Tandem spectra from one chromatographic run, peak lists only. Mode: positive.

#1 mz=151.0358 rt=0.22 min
82.0147 ... 268, 83.0178 ... 72, 84.0112 ... 35, 86.9937 ... 999, 87.9947 ... 178, 88.9918 ... 128, 96.9892 ... 612, 97.9608 ... 36, 97.9897 ... 95, 98.9851 ... 50, 100.0252 ... 70, 105.0045 ... 302, 106.9653 ... 41, 107.0010 ... 29, 107.9830 ... 23, 108.9789 ... 35, 110.0094 ... 836, 111.0100 ... 215, 112.0072 ... 58, 112.9778 ... 47, 115.9718 ... 42, 116.9856 ... 23, 117.9775 ... 24, 118.0350 ... 27, 123.0133 ... 24, 124.9760 ... 37, 124.9949 ... 61, 125.9940 ... 45, 126.9927 ... 34, 127.9739 ... 33, 128.0195 ... 479, 129.0217 ... 68, 130.0178 ... 36, 133.9817 ... 70, 142.9850 ... 23, 146.0285 ... 50

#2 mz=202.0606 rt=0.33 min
82.0157 ... 342, 84.9597 ... 101, 89.0081 ... 83, 96.9461 ... 82, 97.0311 ... 76, 98.9765 ... 999, 100.0264 ... 80, 102.0150 ... 96, 107.0183 ... 126, 110.0118 ... 171, 110.9760 ... 322, 111.0211 ... 165, 112.9930 ... 151, 113.0094 ... 291, 115.0090 ... 148, 116.9884 ... 126, 118.9224 ... 130, 120.0263 ... 146, 123.0583 ... 105, 124.9938 ... 156, 127.0070 ... 78, 128.9863 ... 148, 131.0187 ... 124, 136.9312 ... 203, 138.9637 ... 187, 140.0120 ... 131, 143.0038 ... 126, 148.9584 ... 154, 154.9422 ... 150, 155.0066 ... 104, 156.9753 ... 183, 157.9775 ... 94, 158.1287 ... 497, 158.9999 ... 136, 161.9763 ... 181, 185.0126 ... 90

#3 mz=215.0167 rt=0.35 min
84.9608 ... 999, 97.0328 ... 49, 98.9763 ... 118, 100.9914 ... 90, 110.9727 ... 47, 111.0012 ... 57, 114.9127 ... 49, 115.0112 ... 47, 118.9203 ... 60, 123.0206 ... 51, 124.0240 ... 107, 125.9869 ... 51, 127.0089 ... 43, 129.0241 ... 44, 130.9999 ... 51, 131.0226 ... 59, 132.9041 ... 51, 134.9960 ... 77, 136.0149 ... 45, 136.0613 ... 89, 136.9313 ... 123, 136.9716 ... 44, 137.0462 ... 57, 138.0260 ... 53, 144.9924 ... 48, 150.9715 ... 47, 157.0107 ... 46, 161.0346 ... 44, 176.9032 ... 53, 177.9108 ... 47, 178.8983 ... 43, 192.8803 ... 135, 194.9160 ... 95, 204.9022 ... 46, 210.8899 ... 79, 212.9212 ... 53

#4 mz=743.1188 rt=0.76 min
105.0713 ... 133, 122.0966 ... 191, 123.1024 ... 23, 540.0070 ... 26, 622.0287 ... 999, 623.0328 ... 146, 624.0289 ... 44

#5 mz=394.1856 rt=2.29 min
86.0983 ... 81, 97.0741 ... 50, 114.1033 ... 287, 115.1046 ... 32, 131.1288 ... 67, 132.1342 ... 41, 142.0896 ... 31, 149.9954 ... 104, 156.1147 ... 46, 168.0058 ... 183, 170.0026 ... 92, 180.0051 ... 58, 184.1774 ... 30, 202.1885 ... 46, 218.0573 ... 112, 227.1895 ... 95, 236.0695 ... 418, 237.0698 ... 33, 238.0668 ... 228, 244.2139 ... 999, 245.2165 ... 116, 281.1526 ... 41, 300.2017 ... 50, 394.1863 ... 364

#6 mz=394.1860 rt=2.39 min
86.0978 ... 139, 114.1033 ... 252, 115.1077 ... 56, 128.1199 ... 29, 131.1312 ... 100, 141.1147 ... 29, 149.9951 ... 125, 151.9933 ... 42, 156.1132 ... 63, 168.0065 ... 279, 170.0032 ... 77, 180.0051 ... 62, 182.0764 ... 27, 185.1650 ... 31, 202.1941 ... 22, 218.0603 ... 40, 220.0531 ... 21, 227.1893 ... 178, 236.0694 ... 848, 237.0702 ... 40, 238.0686 ... 174, 239.0690 ... 28, 241.1527 ... 41, 244.2137 ... 999, 245.2175 ... 98, 300.2046 ... 52, 332.1837 ... 22, 335.1367 ... 21, 340.2018 ... 25, 394.1843 ... 604

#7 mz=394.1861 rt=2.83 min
86.0974 ... 87, 97.0773 ... 24, 114.1035 ... 303, 122.0012 ... 58, 131.1296 ... 37, 149.9960 ... 51, 156.1135 ... 111, 162.0685 ... 45, 168.0064 ... 176, 170.0036 ... 45, 180.0066 ... 27, 185.1657 ... 28, 190.0635 ... 117, 192.0604 ... 32, 202.1923 ... 52, 218.0584 ... 23, 227.1873 ... 115, 236.0692 ... 424, 237.0721 ... 45, 238.0665 ... 125, 244.2138 ... 999, 245.2169 ... 123, 320.1865 ... 38, 335.1381 ... 38, 348.1812 ... 34, 394.1860 ... 354

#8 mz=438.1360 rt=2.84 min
86.0979 ... 89, 114.1024 ... 281, 115.0874 ... 22, 115.1063 ... 32, 156.1134 ... 55, 164.9163 ... 24, 165.9526 ... 40, 185.1634 ... 35, 195.9435 ... 35, 202.1925 ... 56, 211.9559 ... 50, 213.9545 ... 38, 223.9578 ... 26, 227.1890 ... 89, 234.0103 ... 40, 236.0137 ... 73, 244.2140 ... 999, 245.2163 ... 134, 266.1935 ... 69, 280.0190 ... 257, 282.0154 ... 264, 335.0759 ... 23, 392.1232 ... 22, 393.1247 ... 32, 398.1162 ... 24, 438.1355 ... 162

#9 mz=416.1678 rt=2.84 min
114.1048 ... 83, 156.1150 ... 78, 227.1893 ... 52, 244.2140 ... 774, 245.2152 ... 107, 266.1946 ... 999, 267.2003 ... 79, 416.1664 ... 92

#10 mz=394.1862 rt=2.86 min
86.0974 ... 150, 97.0772 ... 32, 112.0780 ... 22, 114.1033 ... 352, 122.0006 ... 64, 123.9983 ... 26, 131.1291 ... 48, 149.9963 ... 61, 151.9948 ... 23, 156.1143 ... 140, 162.0692 ... 40, 168.0060 ... 229, 170.0037 ... 63, 180.0060 ... 49, 185.1656 ... 28, 190.0635 ... 87, 192.0603 ... 47, 202.1932 ... 50, 210.1602 ... 22, 218.0592 ... 25, 227.1868 ... 114, 236.0689 ... 463, 237.0721 ... 48, 238.0657 ... 133, 244.2140 ... 999, 245.2170 ... 123, 254.1971 ... 23, 320.1842 ... 41, 335.1381 ... 47, 348.1820 ... 23

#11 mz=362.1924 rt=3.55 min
133.0878 ... 478, 141.0540 ... 270, 233.0709 ... 298, 359.1869 ... 279, 359.6815 ... 565, 362.1943 ... 999

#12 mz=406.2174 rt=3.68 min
89.0615 ... 141, 177.1115 ... 129, 244.2168 ... 112, 406.2189 ... 999

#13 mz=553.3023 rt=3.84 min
80.9458 ... 29, 89.0611 ... 51, 166.0951 ... 40, 305.1535 ... 26, 361.1942 ... 26, 437.2327 ... 35, 438.2403 ... 27, 449.2318 ... 27, 481.2586 ... 52, 525.3022 ... 26, 550.2896 ... 43, 550.7905 ... 51, 551.2921 ... 32, 553.3000 ... 999

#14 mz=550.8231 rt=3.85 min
89.0602 ... 542, 133.0863 ... 999, 166.0914 ... 457, 481.2612 ... 548

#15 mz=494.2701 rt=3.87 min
89.0611 ... 87, 133.0835 ... 72, 144.0776 ... 70, 177.1130 ... 56, 306.8891 ... 47, 491.2675 ... 59, 491.7620 ... 57, 494.2706 ... 999

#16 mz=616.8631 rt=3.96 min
89.0592 ... 35, 133.0871 ... 109, 184.9659 ... 36, 186.9628 ... 32, 266.9250 ... 37, 268.9853 ... 32, 269.9372 ... 57, 274.9352 ... 39, 289.9431 ... 55, 290.9292 ... 46, 291.9423 ... 51, 292.9139 ... 30, 329.9553 ... 41, 331.9542 ... 144, 333.9548 ... 29, 349.9636 ... 50, 350.9391 ... 32, 351.9592 ... 151, 352.9452 ... 45, 353.9645 ... 50, 373.9583 ... 47, 391.9745 ... 35, 393.9694 ... 209, 413.9795 ... 169, 415.9736 ... 143, 437.2360 ... 41, 455.9964 ... 147, 457.9847 ... 70, 475.9944 ... 292, 477.9910 ... 407, 481.2596 ... 63, 525.2885 ... 32, 540.0075 ... 999, 558.0162 ... 290, 569.3141 ... 57, 570.3137 ... 30

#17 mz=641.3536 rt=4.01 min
89.0610 ... 172, 133.0871 ... 212, 177.1109 ... 324, 178.1128 ... 46, 525.2947 ... 72, 638.3405 ... 47, 639.3389 ... 46, 639.3757 ... 59, 641.3524 ... 999

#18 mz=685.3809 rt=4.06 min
89.0599 ... 86, 319.0956 ... 47, 364.7250 ... 56, 393.2042 ... 51, 413.1958 ... 54, 525.2912 ... 94, 537.2847 ... 65, 569.3118 ... 48, 622.0315 ... 81, 682.8754 ... 138, 685.3823 ... 999

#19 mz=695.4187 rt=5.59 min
171.1390 ... 48, 172.1429 ... 23, 695.4188 ... 999

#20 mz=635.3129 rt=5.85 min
124.9999 ... 255, 133.0864 ... 65, 169.0274 ... 243, 213.0532 ... 81, 271.1081 ... 56, 533.3673 ... 379, 534.3673 ... 95, 635.3152 ... 999

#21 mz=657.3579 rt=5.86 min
193.0818 ... 10, 197.0803 ... 12, 200.9523 ... 12, 287.1529 ... 11, 311.1403 ... 10, 367.1091 ... 21, 455.1669 ... 30, 471.3374 ... 22, 472.3398 ... 11, 499.1901 ... 34, 500.2303 ... 10, 515.3566 ... 78, 516.3588 ... 26, 551.2977 ... 16, 559.3841 ... 17, 577.3940 ... 412, 578.3975 ... 162, 579.3992 ... 39, 637.3832 ... 12, 639.3463 ... 106, 640.3538 ... 28, 657.3581 ... 999

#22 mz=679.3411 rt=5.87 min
169.0436 ... 14, 437.1955 ... 17, 577.3956 ... 250, 578.3988 ... 70, 679.3406 ... 999

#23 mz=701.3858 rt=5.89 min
97.0670 ... 12, 123.0436 ... 13, 137.0569 ... 13, 137.0966 ... 11, 156.9509 ... 9, 253.1070 ... 12, 308.7679 ... 9, 323.1070 ... 12, 367.1116 ... 16, 427.3020 ... 9, 455.1682 ... 9, 543.2153 ... 18, 544.2188 ... 11, 545.2126 ... 9, 559.3819 ... 64, 560.3808 ... 41, 595.3353 ... 14, 603.4042 ... 14, 604.4208 ... 10, 621.4210 ... 329, 622.4265 ... 106, 623.4300 ... 23, 681.4113 ... 9, 683.3752 ... 66, 684.3890 ... 20, 701.3855 ... 999

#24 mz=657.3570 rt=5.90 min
253.1046 ... 32, 499.1944 ... 37, 515.3602 ... 59, 577.3934 ... 380, 578.3930 ... 137, 639.3492 ... 101, 640.3499 ... 43, 657.3578 ... 999

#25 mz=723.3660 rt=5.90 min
164.9232 ... 21, 193.0780 ... 15, 256.8189 ... 14, 437.1891 ... 14, 621.4194 ... 161, 622.4184 ... 55, 623.4313 ... 14, 723.3676 ... 999

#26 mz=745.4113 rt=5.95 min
167.0708 ... 38, 181.0849 ... 43, 235.1260 ... 33, 258.8201 ... 46, 383.1545 ... 33, 603.4047 ... 37, 665.4434 ... 299, 666.4512 ... 56, 727.3932 ... 80, 745.4116 ... 999

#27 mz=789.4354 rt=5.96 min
323.0774 ... 14, 647.4321 ... 45, 648.4371 ... 20, 709.4718 ... 166, 710.4723 ... 65, 711.4823 ... 28, 745.3578 ... 19, 771.4490 ... 53, 772.4278 ... 15, 789.4352 ... 999

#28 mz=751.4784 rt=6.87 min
137.0605 ... 6, 751.4802 ... 999

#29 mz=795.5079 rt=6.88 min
184.0744 ... 11, 211.0918 ... 16, 227.2022 ... 12, 237.1109 ... 14, 256.8192 ... 12, 595.3271 ... 11, 795.5071 ... 999

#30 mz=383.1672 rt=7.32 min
80.9476 ... 510, 121.0640 ... 620, 123.0445 ... 378, 179.0679 ... 548, 209.1172 ... 323, 381.3323 ... 999

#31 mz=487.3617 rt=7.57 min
80.9511 ... 16, 123.0419 ... 15, 138.9099 ... 8, 196.8642 ... 8, 209.0785 ... 13, 211.0936 ... 8, 221.1113 ... 11, 263.0461 ... 90, 264.0506 ... 9, 319.1087 ... 168, 320.1135 ... 32, 375.1209 ... 9, 375.1724 ... 224, 376.1749 ... 56, 377.1725 ... 9, 431.2343 ... 29, 487.3605 ... 999

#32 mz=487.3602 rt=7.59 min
80.9473 ... 25, 147.1194 ... 28, 164.9249 ... 22, 181.0898 ... 22, 196.1043 ... 22, 209.0798 ... 21, 254.8231 ... 24, 263.0462 ... 123, 319.1095 ... 266, 320.1118 ... 79, 371.1623 ... 21, 375.1727 ... 410, 376.1737 ... 81, 431.2343 ... 20, 487.3617 ... 999

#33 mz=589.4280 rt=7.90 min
80.9477 ... 35, 99.0459 ... 39, 123.0423 ... 52, 125.0611 ... 40, 164.0817 ... 43, 179.0668 ... 38, 200.9521 ... 59, 211.0906 ... 37, 251.1256 ... 36, 345.1952 ... 35, 589.4285 ... 999

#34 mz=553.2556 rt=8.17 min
121.0610 ... 69, 123.0411 ... 116, 137.0592 ... 55, 165.0865 ... 44, 179.0688 ... 44, 181.0809 ... 45, 195.1013 ... 44, 197.0789 ... 61, 198.8661 ... 43, 207.1013 ... 74, 217.0415 ... 42, 237.1070 ... 101, 295.1463 ... 100, 309.1716 ... 60, 319.1920 ... 51, 550.6357 ... 114, 551.2774 ... 47, 551.3472 ... 58, 551.6328 ... 70, 553.2573 ... 999

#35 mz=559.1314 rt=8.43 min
123.0423 ... 14, 128.9520 ... 12, 137.0587 ... 12, 149.0580 ... 8, 158.9664 ... 11, 181.0852 ... 13, 193.0902 ... 10, 197.0791 ... 15, 216.9218 ... 9, 218.1274 ... 8, 223.0619 ... 18, 267.0851 ... 9, 295.1493 ... 9, 357.0718 ... 13, 557.2366 ... 10, 557.2969 ... 11, 557.4320 ... 17, 559.1316 ... 999

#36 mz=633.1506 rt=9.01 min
99.0454 ... 6, 123.0421 ... 15, 137.0575 ... 18, 179.0686 ... 7, 181.0834 ... 9, 184.8887 ... 6, 195.0997 ... 8, 197.0801 ... 11, 223.0657 ... 11, 223.0932 ... 10, 224.0603 ... 6, 225.0708 ... 6, 237.1129 ... 7, 239.0898 ... 5, 242.8488 ... 11, 267.1194 ... 8, 271.1181 ... 5, 281.0550 ... 8, 283.0459 ... 7, 283.1121 ... 6, 288.0085 ... 7, 289.0034 ... 5, 295.1177 ... 7, 301.0622 ... 10, 343.0158 ... 5, 353.1671 ... 5, 355.0691 ... 9, 356.0717 ... 11, 357.0684 ... 28, 358.0748 ... 11, 361.0272 ... 5, 431.0874 ... 5, 603.2997 ... 5, 631.4709 ... 10, 633.1501 ... 999

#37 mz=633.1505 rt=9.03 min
80.9478 ... 22, 123.0410 ... 126, 125.0205 ... 24, 137.0584 ... 26, 153.0547 ... 27, 156.8928 ... 44, 157.0846 ... 33, 162.9970 ... 23, 163.0737 ... 38, 179.0676 ... 22, 181.0826 ... 51, 195.0963 ... 48, 197.0795 ... 77, 199.0773 ... 23, 200.9546 ... 23, 223.0631 ... 22, 223.0959 ... 42, 226.9474 ... 24, 237.1107 ... 66, 242.8523 ... 23, 291.1225 ... 35, 291.1573 ... 26, 307.1554 ... 26, 345.1491 ... 33, 356.0721 ... 28, 433.2376 ... 24, 445.3713 ... 22, 487.4151 ... 28, 631.3310 ... 28, 631.4546 ... 41, 631.4957 ... 50, 633.1501 ... 999

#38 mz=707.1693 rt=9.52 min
123.0436 ... 42, 137.0591 ... 14, 163.0000 ... 11, 179.0706 ... 11, 181.0869 ... 21, 184.0738 ... 18, 191.0699 ... 12, 195.1002 ... 22, 197.0802 ... 22, 200.9541 ... 13, 205.0825 ... 11, 206.8942 ... 14, 208.8896 ... 18, 209.0772 ... 18, 221.1556 ... 11, 225.0729 ... 12, 235.1294 ... 11, 251.1262 ... 11, 253.1090 ... 11, 267.1224 ... 16, 295.1514 ... 12, 307.1460 ... 21, 321.1371 ... 11, 323.1448 ... 13, 335.2135 ... 14, 349.1634 ... 12, 351.1770 ... 13, 357.0672 ... 15, 379.1732 ... 14, 407.2008 ... 12, 409.2205 ... 15, 505.2264 ... 11, 704.4008 ... 11, 705.3530 ... 20, 705.5068 ... 14, 707.1681 ... 999

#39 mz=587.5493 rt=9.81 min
80.9496 ... 16, 123.0421 ... 89, 137.0548 ... 20, 158.9628 ... 15, 165.0502 ... 13, 179.0688 ... 20, 181.0854 ... 26, 193.0833 ... 32, 195.0600 ... 12, 195.0986 ... 21, 197.0815 ... 16, 200.9521 ... 25, 206.8950 ... 20, 208.8913 ... 12, 209.0787 ... 27, 211.0936 ... 22, 221.1149 ... 16, 235.1251 ... 13, 237.1115 ... 55, 251.1256 ... 20, 253.1017 ... 19, 256.8207 ... 12, 265.1036 ... 16, 271.1133 ... 24, 311.1472 ... 19, 325.1668 ... 20, 365.1939 ... 12, 379.1745 ... 16, 453.2088 ... 12, 529.3500 ... 12, 529.4570 ... 19, 585.3032 ... 13, 585.3483 ... 16, 585.3863 ... 17, 585.4847 ... 127, 587.5483 ... 999

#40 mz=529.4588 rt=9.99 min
80.9477 ... 24, 123.0414 ... 77, 132.9873 ... 20, 137.0589 ... 39, 139.0715 ... 25, 165.0903 ... 23, 179.0684 ... 32, 179.1029 ... 25, 181.0823 ... 41, 189.0143 ... 17, 193.0840 ... 40, 195.1003 ... 27, 197.0791 ... 20, 200.9514 ... 29, 207.0989 ... 19, 209.0765 ... 48, 216.9232 ... 35, 223.0927 ... 20, 235.1314 ... 17, 237.1130 ... 25, 239.0896 ... 21, 249.1079 ... 16, 253.1054 ... 22, 253.1378 ... 21, 267.1192 ... 27, 271.1145 ... 19, 283.1171 ... 21, 295.1505 ... 22, 311.1424 ... 16, 323.1448 ... 30, 333.2033 ... 15, 339.1435 ... 22, 471.2137 ... 16, 527.2795 ... 27, 527.4438 ... 132, 529.4595 ... 999

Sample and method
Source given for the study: fish gut microbiome
Mass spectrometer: maXis
Study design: Gut microbiome cultures from fish were grown with seaweed and sampled at different times. The design compares early and late time points within experiments E3, E5 and E6, with extraction and resuspension blanks and a standard mix.
Material: gut microbiome culture with seaweed
Method: maXis LC-MS/MS
Project: Seaweed Digestion Cultures
